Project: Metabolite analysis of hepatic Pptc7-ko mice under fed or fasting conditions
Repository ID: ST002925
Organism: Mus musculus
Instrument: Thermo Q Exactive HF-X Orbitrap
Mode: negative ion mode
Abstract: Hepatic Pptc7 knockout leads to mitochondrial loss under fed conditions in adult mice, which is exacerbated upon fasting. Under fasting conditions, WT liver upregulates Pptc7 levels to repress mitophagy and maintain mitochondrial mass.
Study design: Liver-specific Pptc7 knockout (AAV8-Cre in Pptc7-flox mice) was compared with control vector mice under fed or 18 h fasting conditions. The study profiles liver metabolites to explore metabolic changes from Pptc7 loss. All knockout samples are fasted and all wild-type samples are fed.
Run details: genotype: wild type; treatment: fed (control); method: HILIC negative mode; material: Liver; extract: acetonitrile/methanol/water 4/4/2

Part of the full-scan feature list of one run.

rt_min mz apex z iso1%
10.65 232.0823 7.9e5 - -
10.65 494.0468 7.6e5 - -
10.66 138.9697 3.9e6 - -
10.66 152.0013 8.2e5 - -
10.66 111.0189 7.9e5 - -
10.66 605.1092 7.4e5 - -
10.66 101.0597 7.4e5 - -
10.67 205.0710 4.6e6 1 9
10.67 406.0012 2.9e6 1 21
10.67 166.0171 1.6e6 - -
10.67 177.0396 1.1e6 - -
10.67 163.0239 1.0e6 - -
10.67 190.0350 7.8e5 - -
10.67 420.5491 7.5e5 - -
10.67 245.0775 7.0e5 - -
10.68 357.1036 3.0e6 1 13
10.68 136.9902 2.2e6 - -
10.68 262.0931 1.6e6 - -
10.68 468.1289 1.1e6 - -
10.69 305.7280 4.7e6 1 12
10.69 306.4196 4.1e6 - -
10.69 306.4306 9.3e5 - -
10.69 145.0918 6.8e5 - -
10.69 448.1126 6.1e5 - -
10.70 112.0393 4.9e6 - -
10.70 254.0778 4.1e6 1 12
10.70 210.0878 2.4e6 1 13
10.70 143.0452 2.3e6 - -
10.70 366.0431 2.1e6 1 17
10.70 74.0236 2.0e6 - -
10.70 237.0361 1.1e6 - -
10.70 410.0500 6.7e5 - -
10.70 286.0933 5.8e5 - -
10.71 228.0985 3.1e6 1 11
10.71 160.0065 1.9e6 - -
10.71 413.0349 1.4e6 - -
10.71 177.0331 1.3e6 - -
10.71 307.3953 1.2e6 - -
10.71 808.0638 1.2e6 1 23
10.71 260.0881 1.2e6 - -
10.71 421.5386 1.1e6 - -
10.71 197.0560 7.9e5 - -
10.71 200.0557 6.5e5 - -
10.71 179.0454 6.0e5 - -
10.72 635.1425 2.3e6 1 28
10.72 146.0581 2.0e6 - -
10.72 101.0710 1.7e6 - -
10.72 344.0319 1.4e6 - -
10.72 305.7953 1.0e6 - -
10.72 431.0905 8.8e5 - -
10.72 307.6725 7.2e5 - -
10.72 129.0377 6.8e5 - -
10.72 242.0777 6.7e5 - -
10.72 313.1128 7.6e5 - -
10.72 241.0493 6.1e5 - -
10.72 125.0345 6.1e5 - -
10.73 412.5334 4.5e6 1 12
10.73 87.0441 4.2e6 - -
10.73 227.0643 2.5e6 - -
10.73 393.5407 2.0e6 2 48
10.73 788.0906 1.4e6 - -
10.74 101.0233 4.7e6 1 7
10.74 143.0339 1.3e6 - -
10.74 319.0264 1.2e6 - -
10.74 99.0441 1.2e6 - -
10.74 253.0496 8.9e5 - -
10.74 451.5218 8.2e5 - -
10.75 91.0290 1.0e6 - -
10.75 303.0520 6.9e5 - -
10.75 260.9706 6.0e5 - -
10.77 133.3909 1.1e6 - -
10.77 132.6373 1.1e6 - -
10.77 211.0372 9.1e5 - -
10.77 239.0341 7.8e5 - -
10.77 123.9009 7.2e5 - -
10.77 132.5566 6.0e5 - -
10.78 535.0371 5.2e6 1 17
10.78 275.0215 5.2e6 1 6
10.78 72.9920 3.9e6 - -
10.78 232.9388 3.0e6 1 13
10.78 331.9474 2.5e6 1 20
10.78 274.0252 1.4e6 - -
10.78 289.0172 9.5e5 - -
10.78 215.0168 6.7e5 - -
10.79 133.4697 8.5e5 - -
10.80 208.9339 1.8e6 - -
10.80 217.9912 1.3e6 - -
10.80 154.8757 1.2e6 - -
10.80 313.9308 9.6e5 - -
10.80 210.9310 7.5e5 - -
10.80 126.9483 6.7e5 - -
10.80 140.9076 6.4e5 - -
10.80 132.6394 6.1e5 - -
10.80 155.1242 6.1e5 - -
10.80 384.9565 6.0e5 - -
10.81 310.9018 2.9e6 - -
10.81 134.8935 2.5e6 1 13
10.81 235.9532 2.4e6 - -
10.81 146.9648 2.0e6 - -
10.81 370.8684 1.3e6 - -
10.81 231.0982 6.2e5 - -
10.81 133.1145 3.0e6 1 10
10.81 96.9751 1.9e6 - -
10.81 311.9012 6.8e5 - -
10.82 292.8913 2.5e6 - -
10.82 235.9912 2.1e6 - -
10.82 386.9689 1.9e6 - -
10.82 348.9353 1.3e6 - -
10.82 444.9230 1.3e6 - -
10.82 426.9125 1.2e6 1 29
10.82 460.5893 9.6e5 - -
10.82 317.1349 9.5e5 - -
10.82 187.0967 6.1e5 - -
10.82 333.0591 5.9e5 - -
10.83 314.9650 3.7e6 - -
10.83 180.9899 1.9e6 - -
10.83 195.9051 1.5e6 - -
10.83 316.1762 1.1e6 1 21
10.83 313.9688 1.1e6 - -
10.83 320.0107 1.0e6 - -
10.83 105.0183 9.3e5 - -
10.83 336.9451 9.0e5 - -
10.83 258.9678 8.1e5 - -
10.83 369.0024 8.0e5 - -
10.83 574.0587 7.6e5 - -
10.84 207.9550 2.3e6 - -
10.84 78.9580 7.8e5 - -
10.84 113.0345 6.3e5 - -
10.85 643.0250 4.0e6 1 20
10.85 272.8829 2.2e6 - -
10.85 173.0810 1.6e6 - -
10.85 721.0020 1.6e6 1 22
10.85 204.9983 1.3e6 - -
10.85 593.0428 1.0e6 - -
10.85 323.0279 8.3e5 - -
10.85 603.0035 7.3e5 - -
10.85 584.0204 6.8e5 - -
10.85 306.1192 6.3e5 - -
10.85 564.8077 6.2e5 - -
10.86 71.0127 3.0e6 - -
10.86 170.0117 2.2e6 - -
10.86 156.0266 1.5e6 - -
10.86 279.0718 1.2e6 - -
10.86 136.9637 9.8e5 - -
10.86 330.0140 8.9e5 - -
10.86 221.0661 8.7e5 - -
10.86 397.9880 8.3e5 - -
10.86 247.9896 7.6e5 - -
10.86 422.0868 7.2e5 - -
10.87 91.0291 1.3e6 - -
10.87 564.1783 8.3e5 - -
10.88 168.0269 3.2e6 - -
10.88 462.0314 2.5e6 1 13
10.88 228.0484 1.4e6 - -
10.88 147.0418 1.3e6 - -
10.88 315.0807 1.3e6 - -
10.88 245.9707 1.0e6 - -
10.88 247.0932 7.7e5 - -
10.89 613.1397 2.4e6 1 23
10.89 335.0647 2.0e6 - -
10.89 115.0390 1.7e6 - -
10.89 79.9563 1.4e6 - -
10.89 129.0184 1.3e6 - -
10.89 624.5659 9.2e5 2 49
10.89 183.9699 9.0e5 - -
10.89 809.1559 7.7e5 - -
10.89 413.0421 5.9e5 - -
10.90 254.9908 2.5e6 - -
10.90 265.0562 7.9e5 - -
10.90 394.1259 7.2e5 - -
10.90 135.0128 6.1e5 - -
10.90 84.9501 4.2e6 - -
10.90 355.0878 2.4e6 1 14
10.90 662.6033 2.2e6 - -
10.90 254.9814 2.0e6 - -
10.90 114.0186 1.1e6 - -
10.90 562.0357 1.1e6 - -
10.90 836.0670 7.1e5 - -
10.90 135.9697 6.6e5 - -
10.90 744.1042 6.1e5 - -
10.91 96.9684 7.1e5 - -
10.91 118.9976 5.9e5 - -
10.92 135.0288 4.5e6 1 6
10.92 267.0654 8.6e5 - -
10.92 408.0107 7.7e5 - -
10.93 380.1018 9.3e5 - -
10.94 350.0914 2.6e6 - -
10.94 479.0932 8.9e5 - -
10.94 347.9743 6.2e5 - -
10.96 78.9579 4.2e6 - -
10.96 346.4823 1.7e6 - -
10.96 372.0512 1.1e6 - -
10.96 342.7874 7.6e5 - -
10.96 444.0321 6.4e5 - -
10.96 282.1108 6.4e5 - -
10.96 343.1010 6.3e5 - -
10.97 715.1006 2.8e6 1 24
10.97 753.0856 2.3e6 1 42
10.97 258.0380 2.2e6 - -
10.97 450.0285 1.7e6 - -
10.97 368.0375 1.7e6 - -
10.97 345.7178 1.5e6 - -
10.97 343.0208 1.4e6 - -
10.97 96.9685 1.3e6 - -
10.97 409.0507 1.0e6 - -
10.97 211.0008 9.7e5 - -
10.97 653.1395 6.6e5 - -
10.98 79.9562 5.6e6 - -
10.98 134.0461 3.9e6 1 6
10.98 344.4808 1.7e6 - -
10.98 480.0771 1.3e6 - -
10.98 554.1362 1.0e6 - -
10.99 445.9805 4.0e6 1 20
10.99 698.1607 1.7e6 - -
10.99 267.0539 8.7e5 - -
11.00 120.9703 4.8e6 - -
11.00 621.0375 2.6e6 - -
11.00 310.0148 1.9e6 - -
11.00 175.0352 1.7e6 - -
11.00 120.0373 1.1e6 - -
11.00 217.0711 9.0e5 - -
11.00 687.0501 7.5e5 - -
11.00 235.0388 6.0e5 - -
11.00 520.0209 2.4e6 1 20
11.00 306.0652 2.2e6 - -
11.00 579.9872 1.4e6 - -
11.00 419.0130 1.1e6 - -
11.01 154.0613 5.7e6 - -
11.01 88.0393 5.7e6 - -
11.01 235.9531 5.2e6 - -
11.01 208.9339 2.9e6 - -
11.01 135.0174 2.6e6 1 5
11.01 331.1257 2.1e6 - -
11.01 173.0559 2.0e6 - -
11.01 133.1113 1.6e6 - -
11.01 597.9982 1.5e6 1 24
11.01 210.9310 1.3e6 - -
11.01 313.9304 1.2e6 - -
11.01 146.9649 1.0e6 - -
11.01 675.9750 7.4e5 - -
11.01 246.0802 6.5e5 - -
11.02 272.8830 4.2e6 - -
11.02 370.8683 3.1e6 1 25
11.02 132.9138 2.2e6 - -
11.02 314.9651 1.3e6 - -
11.02 273.8828 9.9e5 - -
11.02 135.9700 8.0e5 - -
11.02 401.0151 7.2e5 - -
11.02 274.8801 7.2e5 - -
11.02 467.0909 6.4e5 - -
11.03 195.9051 5.4e6 1 7
11.03 444.0227 3.9e6 - -
11.03 336.8982 3.8e6 - -
11.03 304.1147 2.8e6 1 15
11.03 311.9013 2.0e6 - -
11.03 192.9106 1.8e6 - -
11.03 183.0055 1.7e6 - -
11.03 293.8907 1.6e6 - -
11.03 235.9911 1.4e6 - -
11.03 312.8983 1.4e6 - -
11.03 116.9819 1.1e6 - -
11.03 294.8878 1.0e6 - -
11.03 207.0140 9.0e5 - -
11.03 335.9017 8.7e5 - -
11.03 523.9577 8.6e5 - -
11.03 466.0044 8.5e5 - -
11.03 133.1145 7.7e5 - -
11.03 392.1133 7.4e5 - -
11.04 233.9238 5.3e6 1 11
11.04 234.9211 3.8e6 - -
11.04 178.9623 2.3e6 - -
11.04 134.8936 1.9e6 - -
11.04 260.9835 1.7e6 - -
11.04 272.9215 1.6e6 - -
11.04 196.9025 1.5e6 - -
11.04 343.0906 1.3e6 - -
11.04 91.0291 1.2e6 - -
11.04 264.1086 9.3e5 - -
11.04 293.9450 8.3e5 - -
11.05 97.9584 4.0e6 - -
11.05 166.0171 2.3e6 - -
11.05 156.9260 1.7e6 - -
11.05 103.0390 1.5e6 - -
11.05 271.9246 1.2e6 1 21
11.05 276.9312 9.3e5 - -
11.05 295.0490 7.9e5 - -
11.05 294.9421 6.2e5 - -
11.06 495.1010 4.8e6 2 38
11.06 253.9139 4.2e6 1 18
11.06 348.9023 4.2e6 1 17
11.06 322.0442 1.3e6 - -
11.06 426.8793 8.2e5 1 21
11.07 254.9109 4.9e6 - -
11.07 330.8918 4.8e6 1 15
11.07 79.9563 3.0e6 - -
11.07 216.9088 2.9e6 - -
11.07 430.0769 1.5e6 - -
11.07 536.0685 1.2e6 - -
11.07 408.8690 9.8e5 - -
11.07 415.0659 9.6e5 - -
11.07 196.9226 8.4e5 - -
11.07 218.9438 7.3e5 - -
11.07 401.0504 6.5e5 - -
11.08 280.0106 5.0e6 1 7
11.08 88.9869 3.5e6 - -
11.08 312.8812 1.1e6 - -
11.08 258.0288 9.9e5 - -
11.08 387.0350 9.8e5 - -
11.09 283.0490 2.7e6 1 11
11.09 129.0183 1.8e6 - -
11.09 332.1099 1.1e6 - -
11.09 85.0284 7.4e5 - -
11.09 339.0753 6.7e5 - -
11.09 301.9925 6.4e5 - -
11.10 358.0361 3.9e6 1 14
11.10 303.0832 2.3e6 - -
11.10 317.0988 2.3e6 - -
11.10 214.0480 2.2e6 - -
11.10 259.9865 1.4e6 - -
11.10 439.5657 1.1e6 2 29
11.10 202.0171 1.1e6 - -
11.10 436.0133 1.0e6 - -
11.10 197.9855 9.7e5 - -
11.10 351.1044 8.4e5 - -
11.10 197.0215 6.5e5 - -
11.11 174.0875 3.6e6 1 9
11.11 235.9532 3.5e6 - -
11.11 98.0601 3.4e6 - -
11.11 334.0264 2.9e6 1 11
11.11 343.1118 2.7e6 1 13
11.11 131.0816 2.7e6 - -
11.11 114.0550 1.9e6 - -
11.11 101.0233 1.6e6 - -
11.11 412.0037 1.5e6 - -
11.11 220.0277 1.4e6 - -
11.11 365.0940 8.6e5 - -
11.11 175.0239 3.2e6 - -
11.11 161.0577 2.2e6 - -
11.11 198.0168 1.1e6 - -
11.11 185.0559 7.6e5 - -
11.11 96.0081 7.5e5 - -
11.11 143.0339 7.4e5 - -
11.11 242.0642 7.4e5 - -
11.12 302.1606 1.8e6 1 16
11.12 506.0791 1.7e6 - -
11.12 332.1711 1.6e6 1 17
11.12 155.0453 6.9e5 - -
11.12 274.1044 6.2e5 - -
11.12 171.0402 5.9e5 - -
11.12 129.0547 5.8e5 - -
11.13 203.0667 2.0e6 - -
11.13 159.0653 1.9e6 - -
11.13 189.0761 1.6e6 - -
11.14 88.9869 3.3e6 - -
11.14 113.9356 1.5e6 - -
11.15 420.9954 4.3e6 - -
11.15 74.0236 4.2e6 - -
11.15 345.0100 3.6e6 1 12
11.15 500.9308 3.3e6 1 26
11.15 322.6521 2.0e6 - -
11.15 405.0311 1.8e6 - -
11.15 669.0462 1.5e6 - -
11.15 323.3991 1.4e6 - -
11.15 280.0225 1.4e6 - -
11.15 427.0011 1.1e6 - -
11.15 748.9867 1.1e6 - -
11.15 457.0499 1.1e6 - -
11.15 670.0914 8.0e5 - -
11.15 349.0252 7.5e5 - -
11.15 68.0131 7.1e5 - -
11.15 766.9977 6.7e5 - -
11.15 689.0210 6.2e5 - -
11.15 111.0187 5.8e5 - -
11.16 588.0748 4.7e6 1 17
11.16 496.9936 4.6e6 1 19
11.16 422.5285 2.4e6 2 31
11.16 504.9794 1.4e6 1 23
11.16 211.0007 8.7e5 - -
11.17 574.9709 1.9e6 1 17
11.17 556.9605 1.9e6 1 24
11.17 443.5065 9.3e5 2 30
11.17 382.5499 9.3e5 - -
11.17 582.9569 7.1e5 - -
11.17 652.9487 6.9e5 - -
11.17 246.9776 6.7e5 - -
11.18 116.9275 4.4e6 - -
11.18 284.9500 4.3e6 - -
11.18 336.8980 3.2e6 1 25
11.18 554.9543 2.9e6 1 19
11.18 269.0334 2.9e6 - -
11.18 268.9363 2.8e6 - -
11.18 208.9339 1.7e6 - -
11.18 440.9047 1.7e6 1 19
11.18 210.9310 8.8e5 - -
11.18 335.9018 8.8e5 - -
11.18 211.9098 7.6e5 - -
11.18 422.8950 7.6e5 - -
11.18 304.1035 7.2e5 - -
11.18 272.0536 6.8e5 - -
11.18 262.0567 6.7e5 - -
